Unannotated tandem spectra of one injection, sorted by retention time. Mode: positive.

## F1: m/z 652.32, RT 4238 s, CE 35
-----
mz:271.06 ab:996
mz:272.01 ab:914
mz:317.25 ab:63
mz:329.22 ab:70
mz:373.19 ab:149
mz:374.20 ab:408
mz:418.17 ab:106
mz:476.14 ab:68
mz:519.20 ab:231
mz:520.15 ab:1000
mz:521.18 ab:136
mz:522.21 ab:697
mz:566.11 ab:60
mz:576.44 ab:76
-----

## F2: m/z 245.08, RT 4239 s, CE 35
-----
mz:188.99 ab:1000
-----

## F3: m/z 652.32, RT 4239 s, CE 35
-----
mz:223.13 ab:76
mz:271.03 ab:852
mz:272.15 ab:1000
mz:317.28 ab:86
mz:330.07 ab:82
mz:373.21 ab:166
mz:374.34 ab:422
mz:418.25 ab:108
mz:519.16 ab:234
mz:520.10 ab:970
mz:521.40 ab:207
mz:522.30 ab:682
mz:566.07 ab:66
mz:576.41 ab:82
-----

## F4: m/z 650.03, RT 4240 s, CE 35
-----
mz:311.14 ab:192
mz:373.22 ab:479
mz:416.28 ab:136
mz:437.28 ab:201
mz:501.21 ab:162
mz:502.23 ab:156
mz:519.08 ab:179
mz:520.16 ab:1000
mz:521.13 ab:462
mz:573.25 ab:264
mz:574.06 ab:156
mz:617.42 ab:295
mz:631.23 ab:273
mz:632.31 ab:151
-----

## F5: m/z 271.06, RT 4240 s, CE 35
-----
mz:145.00 ab:88
mz:147.04 ab:112
mz:152.88 ab:400
mz:157.02 ab:68
mz:171.23 ab:113
mz:193.12 ab:88
mz:203.05 ab:606
mz:211.20 ab:148
mz:225.11 ab:123
mz:229.00 ab:195
mz:243.21 ab:76
mz:252.17 ab:201
mz:253.21 ab:989
mz:271.01 ab:1000
-----

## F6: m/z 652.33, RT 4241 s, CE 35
-----
mz:223.11 ab:60
mz:271.07 ab:938
mz:272.14 ab:889
mz:342.22 ab:67
mz:373.30 ab:178
mz:374.23 ab:374
mz:433.92 ab:57
mz:519.09 ab:165
mz:520.08 ab:1000
mz:521.16 ab:180
mz:522.26 ab:553
mz:565.90 ab:132
mz:576.15 ab:76
mz:634.30 ab:101
-----

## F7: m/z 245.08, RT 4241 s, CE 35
-----
mz:188.95 ab:1000
-----

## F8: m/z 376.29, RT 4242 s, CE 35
-----
mz:139.18 ab:224
mz:177.05 ab:226
mz:286.39 ab:501
mz:300.32 ab:239
mz:306.34 ab:278
mz:313.34 ab:227
mz:314.35 ab:177
mz:321.23 ab:255
mz:323.22 ab:177
mz:334.58 ab:281
mz:340.46 ab:291
mz:341.28 ab:636
mz:357.70 ab:252
mz:358.44 ab:1000
-----

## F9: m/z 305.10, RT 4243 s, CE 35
-----
mz:203.01 ab:1000
-----

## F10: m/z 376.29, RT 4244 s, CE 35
-----
mz:129.24 ab:75
mz:137.22 ab:54
mz:178.99 ab:91
mz:260.32 ab:73
mz:276.30 ab:67
mz:298.93 ab:60
mz:313.34 ab:88
mz:319.22 ab:112
mz:331.41 ab:67
mz:340.32 ab:58
mz:341.31 ab:80
mz:343.27 ab:80
mz:358.12 ab:1000
mz:359.12 ab:278
-----

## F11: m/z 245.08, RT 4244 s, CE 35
-----
mz:188.92 ab:1000
-----

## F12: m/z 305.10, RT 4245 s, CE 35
-----
mz:203.01 ab:1000
-----

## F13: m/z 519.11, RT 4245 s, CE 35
-----
mz:271.09 ab:1000
mz:433.06 ab:231
mz:475.06 ab:43
-----

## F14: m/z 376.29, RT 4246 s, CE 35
-----
mz:164.94 ab:102
mz:183.15 ab:110
mz:191.21 ab:194
mz:254.44 ab:158
mz:267.31 ab:245
mz:289.36 ab:121
mz:298.65 ab:142
mz:313.79 ab:173
mz:318.34 ab:137
mz:327.51 ab:119
mz:340.20 ab:307
mz:341.02 ab:174
mz:358.17 ab:1000
mz:359.08 ab:459
-----

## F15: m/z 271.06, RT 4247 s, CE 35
-----
mz:127.12 ab:52
mz:147.09 ab:62
mz:152.97 ab:353
mz:156.96 ab:99
mz:197.17 ab:52
mz:203.07 ab:510
mz:211.24 ab:51
mz:225.08 ab:239
mz:228.31 ab:86
mz:229.28 ab:73
mz:243.18 ab:191
mz:252.29 ab:204
mz:253.20 ab:748
mz:271.06 ab:1000
-----

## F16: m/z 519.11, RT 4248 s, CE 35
-----
mz:271.02 ab:1000
mz:433.13 ab:233
-----

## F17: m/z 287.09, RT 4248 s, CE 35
-----
mz:202.99 ab:1000
-----

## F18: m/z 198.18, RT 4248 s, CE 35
-----
mz:69.01 ab:469
mz:80.98 ab:604
mz:83.05 ab:1000
mz:86.06 ab:245
mz:93.00 ab:412
mz:95.05 ab:560
mz:96.96 ab:847
mz:99.92 ab:445
mz:106.93 ab:611
mz:111.06 ab:265
mz:114.09 ab:246
mz:121.05 ab:553
mz:128.10 ab:335
mz:180.05 ab:257
-----

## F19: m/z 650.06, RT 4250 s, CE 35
-----
mz:311.16 ab:480
mz:328.98 ab:589
mz:373.25 ab:761
mz:382.70 ab:513
mz:437.36 ab:706
mz:453.35 ab:730
mz:487.52 ab:1000
mz:520.33 ab:489
mz:568.14 ab:612
mz:590.34 ab:499
mz:605.33 ab:534
mz:631.44 ab:992
mz:632.47 ab:783
mz:640.97 ab:484
-----

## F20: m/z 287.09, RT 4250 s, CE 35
-----
mz:202.95 ab:1000
-----

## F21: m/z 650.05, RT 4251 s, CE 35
-----
mz:281.27 ab:430
mz:311.21 ab:898
mz:315.08 ab:566
mz:373.27 ab:1000
mz:437.17 ab:743
mz:438.15 ab:685
mz:453.26 ab:419
mz:454.39 ab:540
mz:491.45 ab:418
mz:501.47 ab:708
mz:518.69 ab:519
mz:519.54 ab:389
mz:520.29 ab:442
mz:521.55 ab:533
-----

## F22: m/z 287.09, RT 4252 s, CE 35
-----
mz:202.99 ab:1000
-----

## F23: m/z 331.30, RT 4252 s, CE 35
-----
mz:106.00 ab:48
mz:252.98 ab:78
mz:254.99 ab:79
mz:271.22 ab:42
mz:285.23 ab:56
mz:287.17 ab:67
mz:295.24 ab:148
mz:303.07 ab:41
mz:312.44 ab:776
mz:313.23 ab:1000
-----

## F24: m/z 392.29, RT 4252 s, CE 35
-----
mz:148.97 ab:1000
mz:150.07 ab:676
mz:167.04 ab:319
mz:193.02 ab:108
mz:260.51 ab:105
mz:261.71 ab:181
mz:278.77 ab:107
mz:280.07 ab:210
mz:294.22 ab:110
mz:341.15 ab:104
mz:356.39 ab:367
mz:357.22 ab:278
mz:374.22 ab:512
mz:375.10 ab:473
-----

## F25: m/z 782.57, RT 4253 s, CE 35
-----
mz:402.20 ab:1000
mz:443.02 ab:222
mz:461.12 ab:197
mz:478.34 ab:464
mz:520.52 ab:196
mz:523.53 ab:197
mz:534.32 ab:179
mz:575.06 ab:202
mz:619.25 ab:227
mz:620.31 ab:409
mz:621.75 ab:263
mz:628.97 ab:305
mz:756.04 ab:286
mz:764.45 ab:852
-----

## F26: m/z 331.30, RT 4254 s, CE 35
-----
mz:106.04 ab:96
mz:119.04 ab:45
mz:225.22 ab:44
mz:253.04 ab:105
mz:255.01 ab:108
mz:268.50 ab:65
mz:285.27 ab:73
mz:295.25 ab:252
mz:312.47 ab:968
mz:313.31 ab:1000
-----

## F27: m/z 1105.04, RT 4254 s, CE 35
-----
mz:451.43 ab:234
mz:667.53 ab:110
mz:793.25 ab:161
mz:794.73 ab:103
mz:800.62 ab:160
mz:811.37 ab:145
mz:812.57 ab:516
mz:866.56 ab:233
mz:924.85 ab:261
mz:942.50 ab:1000
mz:956.74 ab:323
mz:1014.47 ab:103
mz:1028.87 ab:310
mz:1086.31 ab:702
-----

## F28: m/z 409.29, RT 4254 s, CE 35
-----
mz:191.21 ab:80
mz:205.40 ab:131
mz:264.99 ab:79
mz:290.30 ab:86
mz:307.50 ab:200
mz:316.18 ab:83
mz:332.18 ab:81
mz:335.26 ab:79
mz:349.19 ab:234
mz:351.18 ab:372
mz:373.25 ab:191
mz:381.29 ab:80
mz:390.73 ab:1000
mz:391.51 ab:826
-----

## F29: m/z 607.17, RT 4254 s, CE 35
-----
mz:271.10 ab:1000
mz:403.03 ab:52
mz:475.10 ab:660
mz:571.15 ab:46
mz:589.27 ab:130
-----

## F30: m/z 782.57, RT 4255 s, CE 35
-----
mz:230.80 ab:282
mz:321.01 ab:294
mz:368.97 ab:423
mz:502.28 ab:816
mz:520.40 ab:506
mz:574.40 ab:369
mz:589.90 ab:472
mz:620.58 ab:640
mz:663.36 ab:358
mz:722.01 ab:421
mz:732.86 ab:283
mz:735.94 ab:1000
mz:737.49 ab:354
mz:764.08 ab:305
-----

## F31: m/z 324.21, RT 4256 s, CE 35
-----
mz:268.25 ab:1000
-----

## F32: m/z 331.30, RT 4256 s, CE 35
-----
mz:105.94 ab:85
mz:252.95 ab:73
mz:271.07 ab:48
mz:285.16 ab:52
mz:295.26 ab:151
mz:312.50 ab:900
mz:313.31 ab:1000
-----

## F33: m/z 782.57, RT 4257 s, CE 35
-----
mz:269.20 ab:531
mz:307.26 ab:577
mz:329.43 ab:454
mz:331.22 ab:706
mz:402.44 ab:514
mz:405.57 ab:489
mz:520.90 ab:669
mz:522.50 ab:752
mz:571.87 ab:1000
mz:581.44 ab:460
mz:620.31 ab:822
mz:651.06 ab:865
mz:657.42 ab:436
mz:700.58 ab:624
-----

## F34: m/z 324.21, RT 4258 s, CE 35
-----
mz:268.12 ab:1000
-----

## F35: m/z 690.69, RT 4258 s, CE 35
-----
mz:249.10 ab:1000
mz:334.43 ab:461
mz:460.17 ab:757
mz:513.61 ab:511
mz:572.48 ab:511
mz:594.68 ab:533
mz:619.97 ab:431
mz:622.30 ab:396
mz:646.33 ab:643
mz:647.65 ab:632
mz:653.99 ab:724
mz:654.97 ab:998
mz:664.20 ab:356
mz:672.23 ab:716
-----

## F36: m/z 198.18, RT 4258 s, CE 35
-----
mz:68.92 ab:451
mz:80.97 ab:520
mz:82.90 ab:981
mz:93.03 ab:430
mz:95.04 ab:484
mz:97.03 ab:1000
mz:99.97 ab:363
mz:107.07 ab:535
mz:111.06 ab:370
mz:114.02 ab:334
mz:121.08 ab:480
mz:125.08 ab:287
mz:128.04 ab:352
mz:180.12 ab:409
-----

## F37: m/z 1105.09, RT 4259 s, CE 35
-----
mz:794.26 ab:206
mz:812.32 ab:140
mz:905.56 ab:81
mz:924.21 ab:88
mz:942.21 ab:1000
mz:942.96 ab:76
mz:956.45 ab:55
mz:974.29 ab:82
mz:982.32 ab:77
mz:1060.84 ab:53
mz:1061.64 ab:94
mz:1070.93 ab:60
mz:1072.08 ab:143
mz:1086.18 ab:80
-----

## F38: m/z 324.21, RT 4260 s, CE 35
-----
mz:268.12 ab:1000
-----

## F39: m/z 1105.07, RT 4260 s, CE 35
-----
mz:436.42 ab:71
mz:792.53 ab:70
mz:793.85 ab:164
mz:794.58 ab:499
mz:812.25 ab:170
mz:869.28 ab:57
mz:906.50 ab:97
mz:924.40 ab:229
mz:941.21 ab:143
mz:942.43 ab:1000
mz:956.10 ab:85
mz:974.32 ab:218
mz:1060.75 ab:96
mz:1086.21 ab:268
-----

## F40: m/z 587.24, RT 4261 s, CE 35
-----
mz:283.25 ab:82
mz:305.17 ab:135
mz:361.20 ab:65
mz:369.10 ab:99
mz:405.22 ab:1000
mz:406.24 ab:151
mz:407.19 ab:60
mz:514.42 ab:66
mz:515.40 ab:66
mz:525.37 ab:73
mz:543.32 ab:109
mz:559.34 ab:174
mz:569.23 ab:329
mz:572.24 ab:81
-----

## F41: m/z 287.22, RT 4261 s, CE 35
-----
mz:202.98 ab:1000
-----

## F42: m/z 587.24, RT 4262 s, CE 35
-----
mz:283.24 ab:90
mz:305.17 ab:219
mz:345.13 ab:97
mz:369.28 ab:70
mz:404.61 ab:73
mz:405.22 ab:1000
mz:406.30 ab:194
mz:514.32 ab:109
mz:515.30 ab:98
mz:525.46 ab:90
mz:543.24 ab:156
mz:559.30 ab:145
mz:569.28 ab:362
mz:572.34 ab:99
-----

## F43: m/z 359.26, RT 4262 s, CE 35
-----
mz:105.90 ab:40
mz:313.27 ab:49
mz:314.40 ab:76
mz:315.42 ab:46
mz:340.40 ab:1000
mz:341.39 ab:604
-----

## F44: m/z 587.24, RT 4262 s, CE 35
-----
mz:283.11 ab:114
mz:305.12 ab:187
mz:306.19 ab:107
mz:345.27 ab:96
mz:346.17 ab:110
mz:405.14 ab:645
mz:406.14 ab:1000
mz:407.34 ab:249
mz:515.36 ab:200
mz:526.42 ab:91
mz:544.46 ab:211
mz:560.29 ab:314
mz:570.31 ab:477
mz:573.28 ab:164
-----

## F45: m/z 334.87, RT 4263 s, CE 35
-----
mz:162.40 ab:97
mz:197.07 ab:127
mz:215.13 ab:129
mz:233.00 ab:650
mz:257.08 ab:148
mz:274.84 ab:132
mz:277.11 ab:247
mz:289.20 ab:111
mz:290.33 ab:134
mz:293.01 ab:94
mz:299.11 ab:325
mz:302.60 ab:126
mz:316.30 ab:870
mz:317.25 ab:1000
-----

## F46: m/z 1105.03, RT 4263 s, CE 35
-----
mz:695.59 ab:45
mz:812.45 ab:124
mz:942.30 ab:1000
mz:973.34 ab:53
mz:1086.09 ab:79
-----

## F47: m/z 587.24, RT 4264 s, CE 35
-----
mz:283.08 ab:85
mz:305.16 ab:189
mz:345.28 ab:62
mz:369.10 ab:71
mz:387.21 ab:66
mz:405.22 ab:1000
mz:406.18 ab:175
mz:514.23 ab:73
mz:515.43 ab:76
mz:525.20 ab:73
mz:543.29 ab:130
mz:559.27 ab:147
mz:569.37 ab:297
mz:572.23 ab:88
-----

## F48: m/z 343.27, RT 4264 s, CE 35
-----
mz:314.38 ab:57
mz:325.19 ab:1000
-----

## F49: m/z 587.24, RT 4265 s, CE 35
-----
mz:283.17 ab:151
mz:305.18 ab:225
mz:405.23 ab:984
mz:406.18 ab:1000
mz:407.31 ab:213
mz:514.18 ab:83
mz:515.28 ab:94
mz:526.25 ab:86
mz:543.33 ab:121
mz:544.23 ab:123
mz:559.49 ab:156
mz:560.32 ab:175
mz:569.24 ab:184
mz:570.28 ab:351
-----

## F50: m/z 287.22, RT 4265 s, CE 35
-----
mz:203.07 ab:1000
-----

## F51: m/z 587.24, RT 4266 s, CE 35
-----
mz:284.17 ab:103
mz:305.09 ab:180
mz:306.21 ab:113
mz:405.23 ab:854
mz:406.18 ab:1000
mz:407.26 ab:176
mz:514.27 ab:89
mz:526.39 ab:109
mz:544.32 ab:185
mz:552.31 ab:93
mz:560.38 ab:166
mz:569.33 ab:150
mz:570.30 ab:381
mz:573.25 ab:115
-----

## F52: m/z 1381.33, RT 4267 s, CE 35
-----
mz:1109.29 ab:405
mz:1189.95 ab:355
mz:1205.58 ab:581
mz:1218.76 ab:1000
mz:1220.21 ab:542
mz:1225.86 ab:602
mz:1226.80 ab:263
mz:1227.51 ab:315
mz:1282.62 ab:638
mz:1283.63 ab:536
mz:1340.80 ab:624
mz:1342.48 ab:445
mz:1345.53 ab:264
mz:1369.41 ab:439
-----

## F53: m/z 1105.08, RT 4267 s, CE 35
-----
mz:677.70 ab:75
mz:776.43 ab:87
mz:794.01 ab:272
mz:794.64 ab:152
mz:795.84 ab:61
mz:812.42 ab:237
mz:924.38 ab:261
mz:942.04 ab:1000
mz:942.68 ab:302
mz:956.65 ab:57
mz:974.63 ab:66
mz:1020.30 ab:62
mz:1068.01 ab:53
mz:1086.55 ab:78
-----

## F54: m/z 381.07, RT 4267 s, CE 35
-----
mz:145.10 ab:45
mz:210.76 ab:58
mz:219.04 ab:44
mz:227.03 ab:42
mz:236.99 ab:42
mz:265.14 ab:68
mz:321.31 ab:68
mz:323.28 ab:91
mz:335.33 ab:52
mz:337.12 ab:69
mz:344.80 ab:60
mz:353.35 ab:90
mz:363.17 ab:1000
-----

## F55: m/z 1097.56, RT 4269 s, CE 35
-----
mz:773.40 ab:557
mz:797.47 ab:52
mz:881.32 ab:54
mz:899.33 ab:92
mz:935.38 ab:1000
mz:1061.36 ab:60
-----

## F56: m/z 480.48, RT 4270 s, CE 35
-----
mz:302.78 ab:69
mz:318.43 ab:74
mz:333.29 ab:67
mz:336.34 ab:96
mz:376.61 ab:84
mz:393.23 ab:105
mz:408.18 ab:90
mz:420.98 ab:106
mz:423.34 ab:158
mz:445.14 ab:74
mz:449.37 ab:79
mz:452.56 ab:76
mz:462.13 ab:327
mz:463.18 ab:1000
-----

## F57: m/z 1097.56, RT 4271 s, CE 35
-----
mz:651.57 ab:41
mz:773.29 ab:668
mz:797.45 ab:49
mz:881.43 ab:46
mz:899.51 ab:49
mz:934.72 ab:72
mz:935.37 ab:1000
mz:1061.54 ab:52
-----

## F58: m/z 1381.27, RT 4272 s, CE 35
-----
mz:835.24 ab:204
mz:984.24 ab:143
mz:1052.39 ab:211
mz:1139.61 ab:198
mz:1145.40 ab:366
mz:1217.24 ab:315
mz:1218.66 ab:171
mz:1225.81 ab:487
mz:1226.62 ab:731
mz:1227.72 ab:239
mz:1254.78 ab:190
mz:1260.26 ab:1000
mz:1274.32 ab:352
mz:1283.40 ab:795
-----

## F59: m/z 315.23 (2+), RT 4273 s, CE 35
-----
mz:170.96 ab:44
mz:173.19 ab:95
mz:209.18 ab:57
mz:225.22 ab:55
mz:241.20 ab:47
mz:255.25 ab:178
mz:265.18 ab:360
mz:269.20 ab:137
mz:271.03 ab:60
mz:283.17 ab:1000
mz:287.16 ab:45
mz:296.58 ab:196
mz:297.21 ab:545
mz:300.15 ab:66
-----

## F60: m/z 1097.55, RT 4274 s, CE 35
-----
mz:773.32 ab:653
mz:899.49 ab:100
mz:935.32 ab:1000
mz:1061.49 ab:85
-----

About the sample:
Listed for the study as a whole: Petroselinum crispum, blank sample
Mass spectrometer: LTQ-FT (Thermo Fisher Scientific)
Run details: cultivar: Paramount; organism: Petroselinum crispum; tissue: shoot; treatment: greenhouse grown, 15N labeled
Study: LC-MS analysis of parsley
Accession: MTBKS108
